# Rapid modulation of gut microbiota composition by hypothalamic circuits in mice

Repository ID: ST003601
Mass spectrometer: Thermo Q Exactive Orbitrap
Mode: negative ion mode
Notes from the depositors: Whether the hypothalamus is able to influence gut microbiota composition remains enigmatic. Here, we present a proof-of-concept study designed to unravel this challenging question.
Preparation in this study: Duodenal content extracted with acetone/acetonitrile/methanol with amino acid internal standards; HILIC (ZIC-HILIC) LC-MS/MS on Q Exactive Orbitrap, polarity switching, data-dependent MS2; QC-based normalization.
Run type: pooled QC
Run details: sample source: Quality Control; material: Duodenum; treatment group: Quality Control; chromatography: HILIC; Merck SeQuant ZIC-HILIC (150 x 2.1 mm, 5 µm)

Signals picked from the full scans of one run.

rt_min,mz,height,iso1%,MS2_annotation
8.93,357.0891,1.7e6,12,
8.93,70.9462,1.5e6,-,
8.93,344.1829,1.1e6,-,
8.93,415.2199,9.5e5,-,
8.99,558.3338,6.6e6,26,
8.99,568.3623,3.0e6,31,LPC 18:0; C26H54NO7P [M+HCOO]-
8.99,231.1352,1.6e6,-,
8.99,72.9433,1.0e6,-,
9.04,296.6170,3.9e7,30,
9.04,594.2411,7.1e6,32,
9.04,297.6148,2.3e6,-,
9.04,556.3182,1.2e6,28,
9.10,530.3015,2.6e7,24,
9.10,540.3297,1.0e7,25,LPC 16:0; C24H50NO7P [M+HCOO]-
9.10,528.2856,8.6e5,-,
9.16,82.9723,2.6e7,1,
9.16,217.0488,1.9e7,6,
9.16,148.0450,1.9e6,-,
9.16,265.1191,1.2e6,-,C13H18N2O4 [M-H]-
9.16,130.9585,7.2e5,-,
9.21,70.9461,4.4e6,-,
9.21,208.9352,3.9e6,-,
9.21,142.9740,3.5e6,-,
9.21,140.9771,3.5e6,-,
9.21,195.9768,3.1e6,-,
9.21,72.9432,2.9e6,-,
9.21,87.9732,2.8e6,-,
9.21,89.9703,1.9e6,-,
9.21,210.9321,1.7e6,-,
9.21,81.9786,7.4e5,-,
9.26,110.9771,1.1e6,-,
9.32,215.0335,1.4e8,7,
9.32,225.0620,1.7e7,7,
9.32,179.0570,1.0e7,7,
9.32,287.0076,8.8e5,-,
9.32,119.0362,8.4e5,-,
9.37,80.9752,6.6e7,-,
9.37,197.8086,5.2e6,3,
9.37,195.8116,4.1e6,2,
9.37,218.9657,3.0e6,3,
9.37,259.1296,1.2e6,-,
9.37,316.1877,1.2e6,-,
9.37,199.0384,1.1e6,-,
9.37,192.9931,1.0e6,-,
9.37,352.1644,9.4e5,-,
9.42,160.8432,3.1e7,2,
9.42,133.0155,1.5e7,-,
9.42,164.8371,9.4e6,2,
9.42,245.0433,6.8e6,7,
9.42,257.8191,3.7e6,-,
9.42,255.8221,3.7e6,-,
9.42,158.8478,2.0e6,-,
9.42,221.9033,7.5e5,-,
9.48,187.1096,2.7e6,-,
9.48,187.8618,2.0e6,-,
9.48,373.2093,1.7e6,13,C16H29N4O6-
9.48,189.8589,1.3e6,-,
9.48,259.8159,1.2e6,-,
9.48,132.8691,1.2e6,-,
9.48,409.1859,9.0e5,19,
9.53,61.9883,6.7e6,-,
9.53,221.0936,1.7e6,-,
9.53,289.0692,9.7e5,-,
9.64,208.9352,2.3e6,-,
9.64,105.0205,1.8e6,-,
9.64,128.9343,9.3e5,-,
9.64,116.0730,9.3e5,-,
9.64,210.9322,7.7e5,-,
9.69,80.9753,2.5e7,-,
9.69,379.1755,2.0e6,13,
9.69,343.1988,1.9e6,15,
9.69,305.0180,1.7e6,-,
9.69,231.1353,1.0e6,-,
9.75,160.8432,2.2e7,-,
9.75,162.8403,2.1e7,-,
9.75,217.1198,2.8e6,9,
9.75,244.1302,1.0e6,-,
9.75,258.1456,9.7e5,-,
9.75,259.8159,7.8e5,-,
9.75,594.2410,7.6e5,31,
9.80,91.0044,1.7e8,-,
9.80,251.1037,1.6e6,-,
9.80,278.1144,7.3e5,-,
9.86,215.0335,6.0e7,7,
9.86,225.0622,4.2e7,8,
9.86,179.0571,2.5e7,7,
9.86,124.0087,1.0e7,-,
9.86,89.0251,7.0e6,3,
9.86,161.0466,2.5e6,6,
9.86,119.0363,2.0e6,-,
9.86,113.0258,1.6e6,-,
9.86,143.0361,1.4e6,-,
9.86,101.0254,1.2e6,-,
9.86,71.0139,1.0e6,-,
9.86,259.1297,9.0e5,-,
9.91,180.0676,1.1e7,10,
9.91,61.9883,9.8e6,-,
9.91,242.0521,6.3e6,7,
9.91,117.0207,3.6e6,5,
9.91,190.0947,1.2e6,-,
9.91,115.0050,1.2e6,6,
9.91,322.1409,1.2e6,14,C15H20N3O5-
9.91,288.1563,9.0e5,18,
9.91,529.2619,8.1e5,25,
9.96,130.0885,1.7e6,-,
10.07,80.9753,1.2e7,-,
10.07,162.0783,1.2e7,6,
10.07,197.8086,1.6e6,-,
10.07,152.0495,1.6e6,-,
10.07,245.9842,1.5e6,4,
10.07,195.8115,1.4e6,-,
10.07,251.1037,1.3e6,-,
10.07,140.9873,1.2e6,-,
10.07,199.8057,8.0e5,-,
10.12,111.0213,1.2e6,4,
10.12,174.0417,8.2e5,-,
10.17,133.0155,2.7e7,4,
10.17,91.0017,1.3e6,-,
10.17,148.0450,1.1e6,-,
10.17,315.1675,8.4e5,14,
10.23,182.9976,5.1e6,4,
10.23,101.0254,4.4e6,-,
10.28,152.9969,1.9e6,-,
10.28,337.0443,9.9e5,-,C10H14N2O9P-
10.28,187.8618,9.4e5,-,
10.33,231.9320,1.5e7,-,
10.33,128.0366,1.6e6,-,
10.33,187.9426,1.5e6,3,
10.33,232.9313,1.3e6,22,
10.39,254.9816,5.0e6,5,
10.39,185.0228,2.7e6,-,
10.44,173.0940,9.6e5,9,
10.49,366.0802,3.3e6,-,
10.49,309.0584,9.3e5,-,
10.54,91.0044,2.0e8,-,
10.54,206.1039,1.6e6,8,
10.65,89.0251,3.9e6,-,
10.65,217.1198,1.6e6,-,
10.70,92.0077,4.9e6,-,
10.70,151.0272,8.0e5,-,
10.75,164.0726,1.0e6,9,
10.81,128.9609,1.0e8,2,
10.81,296.8821,6.0e6,4,
10.81,212.9215,5.7e6,3,
10.81,380.8436,2.7e6,-,
10.81,464.8046,9.1e5,-,
10.81,382.8415,8.4e5,-,
10.91,207.9694,1.2e7,-,
10.97,124.0087,2.2e8,2,
10.97,125.0080,1.6e6,-,
10.97,79.9573,1.1e6,-,
10.97,125.0057,7.9e5,-,
11.07,387.1145,5.2e6,14,C13H23O13-
11.07,404.1047,3.4e6,-,
11.07,80.9753,1.4e6,-,
11.07,377.0856,8.9e5,-,
11.07,130.0522,8.3e5,-,
11.13,61.9883,5.5e6,-,
11.13,92.0078,4.4e6,-,
11.13,231.9319,4.1e6,-,
11.13,135.0312,2.6e6,4,
11.13,331.1622,1.3e6,-,
11.13,214.0394,1.2e6,-,
11.13,105.0205,1.1e6,-,
11.13,126.9372,1.1e6,-,
11.13,304.1512,9.7e5,-,
11.13,140.9873,7.8e5,-,
11.18,118.0524,5.5e7,5,
11.18,133.0155,4.4e7,1,C4H5O5-
11.18,123.0628,9.8e6,-,
11.18,91.0073,1.7e6,-,
11.18,115.0050,1.0e6,-,
11.29,130.0634,8.5e7,5,
11.29,88.0410,1.9e7,3,
11.29,261.1314,7.1e6,-,
11.29,176.0685,2.4e6,-,
11.29,80.9752,1.4e6,-,
11.34,245.0432,8.2e6,-,C6H14O8P-
11.34,198.0503,1.2e6,-,
11.39,91.0043,2.2e8,2,
11.39,110.9865,4.3e6,-,
11.39,203.1042,9.4e5,-,
11.44,61.9882,3.3e6,-,
11.44,159.0786,3.0e6,-,
11.44,108.0136,2.7e6,-,
11.50,152.0608,2.1e6,-,
11.50,245.9842,9.7e5,-,
11.55,146.0471,6.2e7,5,
11.55,306.0765,9.8e6,9,
11.55,128.0366,2.9e6,6,
11.55,112.0529,2.2e6,-,
11.55,214.0339,2.2e6,-,
11.61,328.0584,3.8e6,-,
11.61,396.0458,1.8e6,-,
11.61,236.0154,1.2e6,-,
11.66,112.9870,2.0e8,2,
11.66,180.9740,4.3e7,4,
11.66,248.9605,4.3e7,4,
11.66,316.9480,2.6e7,5,
11.71,384.9353,1.5e7,6,
11.71,452.9224,8.0e6,7,
11.71,520.9092,4.9e6,8,
11.71,588.8974,3.2e6,11,
11.71,656.8856,1.9e6,12,
11.71,112.9830,1.4e6,-,
11.71,225.0620,1.4e6,-,
11.71,724.8736,1.0e6,15,
11.71,387.1145,8.4e5,-,
11.82,145.0630,8.8e6,4,
11.82,213.0498,3.7e6,-,
11.82,281.0365,1.5e6,-,
11.82,349.0244,1.0e6,-,
11.82,323.0287,7.3e5,-,
11.87,91.0044,2.0e8,-,
11.87,93.0086,1.9e6,-,
12.03,131.0475,1.3e7,4,
12.03,104.0364,8.1e6,3,
12.03,172.0238,1.6e6,-,
12.03,91.0016,1.6e6,-,
12.03,108.0436,1.0e6,-,
12.03,189.0137,9.3e5,-,
12.03,199.0344,8.3e5,-,
12.09,231.0183,1.0e7,-,
12.09,195.0517,4.2e6,6,
12.09,89.0251,4.1e6,-,
12.09,117.0206,2.4e6,7,
12.09,171.0074,2.1e6,4,
12.09,149.0466,2.0e6,-,
12.09,209.0672,1.9e6,-,
12.09,213.0081,1.8e6,-,
12.09,399.2752,8.0e5,23,
12.09,146.0293,7.3e5,-,
12.14,132.0315,5.8e6,4,
12.14,61.9883,3.7e6,-,
12.14,111.0213,3.7e6,-,
12.14,137.0419,7.4e5,-,
12.25,219.0991,7.9e5,-,
12.30,359.1686,8.3e5,-,
12.35,135.0325,7.5e5,-,C5H3N4O-
12.41,91.0044,2.0e8,3,
12.41,146.9671,2.2e6,-,
12.41,261.0283,9.4e5,-,
12.52,175.0733,9.7e5,-,
12.57,174.0893,6.5e6,6,
12.57,61.9883,4.8e6,-,
12.57,131.0838,1.5e6,-,
12.57,237.0843,8.9e5,-,
12.73,214.0493,2.5e7,5,
12.73,92.0076,5.0e6,-,
12.79,91.0043,2.2e8,0,
12.84,261.0283,4.4e6,6,
12.84,112.0529,2.6e6,5,
12.89,92.0076,5.0e6,-,
12.89,549.1659,8.2e5,16,
12.95,133.0155,2.1e7,4,
13.00,96.9704,1.6e6,-,
13.00,205.0834,1.0e6,8,
13.05,112.0529,2.3e6,-,
13.11,231.9319,2.1e6,-,
13.16,133.0155,1.7e7,-,
13.22,92.0076,5.3e6,-,
13.27,61.9883,5.8e6,-,
13.27,146.9671,1.7e6,-,
13.32,245.9842,1.4e6,-,
13.48,302.1012,5.8e7,10,
13.48,242.0802,5.6e6,6,C7H17NO6P-
13.48,559.2045,3.0e6,17,
13.54,112.0529,2.3e6,-,
13.70,231.9319,1.4e6,-,
13.80,61.9883,6.0e6,-,
13.80,93.0086,2.2e6,-,
13.91,61.9883,6.0e6,-,
13.96,191.0682,1.4e6,-,
14.07,91.0043,2.1e8,2,
14.18,61.9883,6.2e6,-,
14.18,89.0251,3.3e6,-,
14.23,146.9671,3.0e6,-,
14.50,91.0044,2.0e8,2,
14.50,112.0529,2.6e6,-,
14.55,91.0044,2.1e8,2,
14.55,133.0155,1.1e7,-,
14.61,91.0015,1.6e6,-,
14.66,228.0648,1.3e7,6,
14.66,168.0441,2.0e6,5,
14.71,133.0155,1.1e7,-,
14.76,92.0076,4.8e6,-,
14.87,112.0529,2.4e6,-,
14.92,91.0044,2.1e8,-,
14.92,146.9671,9.6e5,-,
14.98,91.0043,2.2e8,-,
15.03,96.9609,5.5e6,-,
15.03,93.0086,2.2e6,-,
15.08,61.9883,5.6e6,-,
15.08,194.9281,3.4e6,-,
15.08,231.9319,1.7e6,-,
15.67,61.9883,6.6e6,-,
15.78,91.0043,2.3e8,0,
15.78,187.8618,8.5e5,-,
15.83,135.0326,1.1e6,-,C5H3N4O-
15.88,91.0017,1.4e6,-,
16.15,154.0633,1.2e7,6,
16.15,217.0582,1.6e6,6,
16.21,163.0745,3.8e6,-,
16.31,61.9882,6.3e6,-,
16.37,61.9883,6.3e6,-,
16.42,91.0044,2.2e8,2,
16.42,89.0251,3.3e6,-,
16.53,173.1053,6.4e6,7,
16.53,183.1134,8.5e5,-,
16.74,91.0043,2.2e8,2,
17.01,235.9538,7.8e5,-,
17.38,91.0044,2.2e8,2,
17.65,61.9883,6.4e6,-,
17.92,146.9672,7.4e6,-,
17.97,61.9883,6.3e6,-,
18.03,160.8431,1.9e6,-,
18.03,162.8402,1.7e6,-,
18.08,91.0044,2.2e8,2,
18.45,160.8431,2.5e6,-,
18.51,91.0044,2.2e8,-,
18.56,128.9343,7.5e5,-,
18.67,61.9883,6.2e6,-,
18.72,91.0044,2.2e8,2,
18.83,61.9883,6.3e6,-,
19.04,91.0015,1.6e6,-,
19.10,91.0043,2.1e8,2,
19.15,91.0074,1.5e6,-,
19.42,89.0251,3.9e6,-,
19.48,91.0044,2.1e8,-,
19.64,160.8431,2.8e6,-,
19.69,162.8402,2.8e6,-,
19.85,146.9672,8.4e6,-,
19.85,187.8619,6.2e6,3,
19.85,214.8806,2.7e6,-,
19.85,216.8774,8.1e5,-,
20.17,160.8431,3.1e6,-,
20.17,164.8371,8.8e5,3,
20.44,91.0044,2.1e8,-,
20.60,174.9570,2.7e6,3,
20.66,146.9672,8.4e6,-,
20.66,91.0017,1.5e6,-,
20.77,91.0043,2.0e8,-,
21.03,91.0043,2.1e8,2,
21.41,91.0017,1.5e6,-,
21.46,91.0043,2.2e8,2,
21.52,146.9671,8.5e6,-,
21.95,91.0043,2.1e8,2,
22.11,146.9671,8.7e6,-,
22.11,92.0076,5.1e6,-,
22.11,89.0251,3.9e6,-,
22.11,160.8431,3.2e6,-,
22.11,162.8402,3.1e6,-,
22.11,128.9343,8.2e5,-,
22.38,91.0043,2.1e8,-,
22.54,61.9883,6.0e6,-,
22.70,91.0044,2.1e8,2,
22.75,216.8773,1.1e6,-,
22.75,190.9293,8.5e5,-,
22.81,91.0043,2.1e8,2,
23.13,146.9672,8.9e6,-,
23.45,61.9883,5.9e6,-,
23.55,91.0044,2.0e8,2,
23.72,245.8948,9.9e5,-,
23.77,243.8993,2.5e6,-,
23.93,61.9883,5.9e6,-,
23.99,91.0015,1.5e6,-,
24.15,146.9671,8.7e6,-,
24.25,93.0086,2.2e6,-,
24.31,91.0044,2.1e8,-,
24.63,91.0043,2.0e8,2,
24.68,146.9671,9.1e6,-,
24.90,89.0251,3.6e6,-,
25.32,160.8431,3.7e6,-,
25.48,129.9770,1.0e6,-,
25.54,91.0044,2.0e8,-,
25.59,61.9883,6.6e6,-,
25.80,160.8431,4.3e6,-,
25.80,241.8991,1.6e6,-,
25.91,91.0016,1.6e6,-,
25.96,93.0086,1.8e6,-,
26.07,91.0043,1.9e8,-,
26.18,91.0044,1.8e8,-,
26.28,216.8771,2.2e6,-,
26.34,91.0013,1.3e6,-,
26.50,214.8806,7.5e6,-,
26.55,61.9883,8.3e6,-,
26.76,91.0044,1.8e8,-,
26.76,164.8371,1.5e6,-,
26.87,91.0015,1.4e6,-,
26.98,146.9672,1.1e7,-,
27.09,89.0251,2.1e6,-,
27.09,93.0088,1.5e6,-,
27.19,68.9958,7.7e5,-,
27.41,91.0043,1.6e8,0,
27.41,61.9883,9.1e6,-,
27.57,161.8768,7.7e5,-,
27.68,93.0086,1.6e6,3,
27.73,91.0044,1.6e8,-,
27.79,191.8558,1.5e6,-,
27.84,160.8431,7.3e6,-,
